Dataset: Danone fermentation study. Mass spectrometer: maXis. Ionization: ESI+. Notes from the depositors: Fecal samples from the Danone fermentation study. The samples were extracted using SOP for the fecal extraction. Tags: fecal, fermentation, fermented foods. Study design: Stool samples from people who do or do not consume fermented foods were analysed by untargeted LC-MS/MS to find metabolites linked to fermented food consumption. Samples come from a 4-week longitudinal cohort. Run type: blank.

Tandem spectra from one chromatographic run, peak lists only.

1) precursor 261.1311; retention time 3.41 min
132.9627[94%]
139.0388[62%]
161.1351[88%]
164.9694[75%]
169.0005[75%]
219.0027[53%]
221.0112[56%]
221.9458[100%]

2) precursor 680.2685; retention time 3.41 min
192.9062[2%]
219.0192[2%]
337.0035[2%]
337.0320[2%]
337.1062[56%]
338.1060[12%]
339.0927[2%]
344.9099[3%]
365.1365[100%]
365.3138[2%]
366.0359[2%]
366.1429[28%]
367.1422[5%]
375.4144[3%]
468.0303[2%]
491.1470[2%]
518.8351[2%]
540.9218[2%]
594.7429[3%]
597.8836[2%]
610.7185[2%]
630.8419[3%]

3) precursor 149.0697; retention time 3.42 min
82.0373[8%]
105.0332[100%]
106.0336[10%]
131.9181[11%]
132.0028[7%]
135.0827[6%]
135.1056[14%]

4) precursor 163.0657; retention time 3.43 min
85.0990[32%]
105.0337[100%]
128.0496[48%]
135.0460[32%]
149.0676[63%]

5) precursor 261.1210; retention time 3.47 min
182.0571[69%]
202.0611[100%]
203.0637[94%]
222.9486[100%]
231.0140[69%]
245.2237[59%]
250.9743[75%]

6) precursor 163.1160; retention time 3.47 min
105.0313[100%]
116.9667[22%]
143.9707[19%]
145.0674[16%]
156.1209[31%]
160.0715[19%]

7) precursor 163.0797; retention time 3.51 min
82.0680[10%]
105.0340[100%]
114.9447[15%]
121.9586[11%]
127.0974[12%]
137.0567[30%]
145.0620[12%]
146.0663[15%]
149.0618[23%]
160.0303[17%]
160.0727[18%]
160.9901[38%]

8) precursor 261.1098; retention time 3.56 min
105.0331[9%]
154.9425[11%]
162.9084[13%]
192.9467[10%]
201.1668[6%]
203.8745[8%]
215.0236[5%]
224.9575[10%]
258.9128[8%]
261.1102[100%]

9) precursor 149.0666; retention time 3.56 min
98.0209[15%]
105.0336[100%]
122.0172[12%]
134.0951[17%]
135.1130[15%]
136.1075[11%]
140.9521[14%]
140.9876[21%]

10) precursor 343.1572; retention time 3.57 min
105.0333[22%]
106.0362[15%]
125.0964[5%]
140.9741[5%]
163.0775[100%]
164.0791[14%]
171.0006[3%]
179.0016[4%]
181.0186[6%]
214.9491[4%]
247.0170[10%]
267.0015[5%]
278.0861[4%]
283.0291[6%]
315.0138[5%]
322.9457[6%]
327.2014[4%]
327.3726[8%]
332.2615[3%]
341.2654[3%]

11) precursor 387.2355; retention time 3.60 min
80.9460[9%]
150.0605[8%]
166.9125[9%]
169.9488[9%]
182.9962[8%]
231.1640[12%]
251.0703[7%]
258.9165[8%]
267.0489[10%]
281.9101[7%]
282.2379[6%]
301.0914[8%]
307.0148[8%]
320.9315[5%]
385.1419[10%]
387.2350[100%]

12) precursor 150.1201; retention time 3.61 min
89.0631[7%]
95.0463[7%]
105.0126[10%]
105.0338[100%]
134.0939[9%]
135.1059[27%]
136.9957[19%]
